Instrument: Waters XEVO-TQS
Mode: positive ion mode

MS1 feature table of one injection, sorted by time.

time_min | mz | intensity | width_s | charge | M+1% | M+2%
9.36 | 148.415 | 2.0e7 | 8 | - | - | -
9.36 | 208.291 | 1.8e7 | 6 | - | - | -
9.36 | 143.932 | 1.7e7 | 8 | - | - | -
9.36 | 138.425 | 1.7e7 | 8 | - | - | -
9.36 | 224.236 | 1.6e7 | 8 | - | - | -
9.36 | 180.563 | 1.4e7 | 8 | - | - | -
9.36 | 143.868 | 1.2e7 | 8 | - | - | -
9.40 | 182.996 | 9.5e7 | 8 | - | - | -
9.40 | 182.868 | 9.2e7 | 8 | - | - | -
9.40 | 183.188 | 9.2e7 | 8 | - | - | -
9.40 | 182.932 | 9.1e7 | 8 | - | - | -
9.40 | 182.740 | 9.0e7 | 8 | - | - | -
9.40 | 182.804 | 8.9e7 | 8 | - | - | -
9.40 | 183.316 | 7.9e7 | 8 | - | - | -
9.40 | 182.612 | 7.2e7 | 8 | - | - | -
9.40 | 155.075 | 4.3e7 | 8 | - | - | -
9.40 | 155.011 | 4.2e7 | 8 | - | - | -
9.40 | 154.883 | 3.9e7 | 8 | - | - | -
9.40 | 154.947 | 3.9e7 | 8 | - | - | -
9.40 | 154.819 | 3.7e7 | 8 | - | - | -
9.40 | 154.755 | 3.6e7 | 8 | - | - | -
9.40 | 155.203 | 3.6e7 | 8 | - | - | -
9.40 | 154.691 | 3.5e7 | 8 | - | - | -
9.40 | 155.139 | 3.3e7 | 8 | - | - | -
9.40 | 154.627 | 3.2e7 | 8 | - | - | -
9.40 | 155.267 | 3.2e7 | 8 | - | - | -
9.40 | 154.563 | 2.7e7 | 8 | - | - | -
9.40 | 223.980 | 1.9e7 | 8 | - | - | -
9.40 | 224.108 | 1.8e7 | 8 | - | - | -
9.40 | 223.788 | 1.6e7 | 8 | - | - | -
9.40 | 224.492 | 1.0e7 | 10 | - | - | -
9.47 | 178.321 | 5.1e6 | 14 | - | - | -
9.50 | 233.970 | 4.1e7 | 14 | - | - | -
9.50 | 233.906 | 4.0e7 | 14 | - | - | -
9.50 | 233.842 | 3.8e7 | 14 | - | - | -
9.50 | 234.034 | 3.5e7 | 14 | - | - | -
9.50 | 234.098 | 3.4e7 | 14 | - | - | -
9.50 | 233.649 | 3.4e7 | 14 | - | - | -
9.50 | 235.891 | 3.3e7 | 16 | - | - | -
9.50 | 235.955 | 3.3e7 | 14 | - | - | -
9.50 | 236.083 | 3.2e7 | 14 | - | - | -
9.50 | 234.162 | 3.1e7 | 14 | - | - | -
9.50 | 235.763 | 3.1e7 | 14 | - | - | -
9.50 | 234.226 | 3.1e7 | 14 | - | - | -
9.50 | 233.714 | 3.1e7 | 14 | - | - | -
9.50 | 235.827 | 3.1e7 | 16 | - | - | -
9.50 | 236.147 | 3.0e7 | 14 | - | - | -
9.50 | 233.585 | 3.0e7 | 14 | - | - | -
9.50 | 233.521 | 2.9e7 | 14 | - | - | -
9.50 | 236.019 | 2.9e7 | 16 | - | - | -
9.50 | 235.635 | 2.8e7 | 14 | - | - | -
9.50 | 236.275 | 2.8e7 | 12 | - | - | -
9.50 | 235.699 | 2.8e7 | 16 | - | - | -
9.50 | 235.571 | 2.7e7 | 16 | - | - | -
9.50 | 236.211 | 2.6e7 | 22 | - | - | -
9.50 | 234.290 | 2.5e7 | 14 | - | - | -
9.50 | 233.457 | 2.2e7 | 14 | - | - | -
9.50 | 235.507 | 2.1e7 | 14 | - | - | -
9.50 | 236.339 | 2.1e7 | 14 | - | - | -
9.50 | 235.442 | 2.0e7 | 12 | - | - | -
9.50 | 234.354 | 1.9e7 | 14 | - | - | -
9.50 | 233.393 | 1.6e7 | 10 | - | - | -
9.50 | 237.876 | 1.1e7 | 8 | - | - | -
9.50 | 238.196 | 9.0e6 | 8 | - | - | -
9.50 | 237.812 | 9.0e6 | 14 | - | - | -
9.50 | 237.620 | 8.2e6 | 12 | - | - | -
9.50 | 234.482 | 8.2e6 | 12 | - | - | -
9.50 | 238.004 | 8.0e6 | 14 | - | - | -
9.50 | 238.132 | 7.7e6 | 14 | - | - | -
9.50 | 233.329 | 5.9e6 | 12 | - | - | -
9.50 | 238.388 | 5.8e6 | 8 | - | - | -
9.50 | 235.250 | 4.9e6 | 10 | - | - | -
9.50 | 237.364 | 4.6e6 | 10 | - | - | -
9.50 | 236.595 | 4.6e6 | 10 | - | - | -
9.50 | 324.705 | 4.5e6 | 12 | - | - | -
9.50 | 194.331 | 4.1e6 | 10 | - | - | -
9.50 | 178.450 | 3.9e6 | 12 | - | - | -
9.50 | 55.809 | 3.5e6 | 8 | - | - | -
9.50 | 177.745 | 3.4e6 | 14 | - | - | -
9.50 | 222.123 | 3.4e6 | 24 | - | - | -
9.50 | 236.723 | 3.3e6 | 10 | - | - | -
9.50 | 55.681 | 3.3e6 | 8 | - | - | -
9.53 | 233.778 | 3.5e7 | 14 | - | - | -
9.53 | 237.940 | 8.4e6 | 12 | - | - | -
9.53 | 237.684 | 7.2e6 | 16 | - | - | -
9.53 | 234.546 | 4.6e6 | 18 | - | - | -
9.53 | 177.873 | 4.2e6 | 12 | - | - | -
9.53 | 237.300 | 4.1e6 | 14 | - | - | -
9.53 | 322.656 | 3.9e6 | 8 | - | - | -
9.53 | 278.346 | 3.7e6 | 24 | - | - | -
9.53 | 237.171 | 3.7e6 | 14 | - | - | -
9.53 | 236.915 | 3.7e6 | 12 | - | - | -
9.53 | 327.138 | 3.3e6 | 16 | - | - | -
9.60 | 222.251 | 4.0e6 | 20 | - | - | -
9.60 | 236.659 | 3.3e6 | 12 | - | - | -
9.60 | 178.578 | 2.0e6 | 10 | - | - | -
9.67 | 199.006 | 3.1e6 | 18 | - | - | -
9.70 | 222.379 | 3.0e6 | 22 | - | - | -
9.70 | 122.030 | 2.8e6 | 18 | - | - | -
9.70 | 179.026 | 2.2e6 | 14 | - | - | -
9.74 | 179.090 | 2.5e6 | 10 | - | - | -
9.74 | 222.443 | 2.0e6 | 12 | - | - | -
9.81 | 311.130 | 2.9e6 | 20 | - | - | -
9.81 | 296.147 | 1.6e6 | 10 | - | - | -
9.84 | 129.331 | 2.2e6 | 14 | - | - | -
9.84 | 218.665 | 2.0e6 | 16 | - | - | -
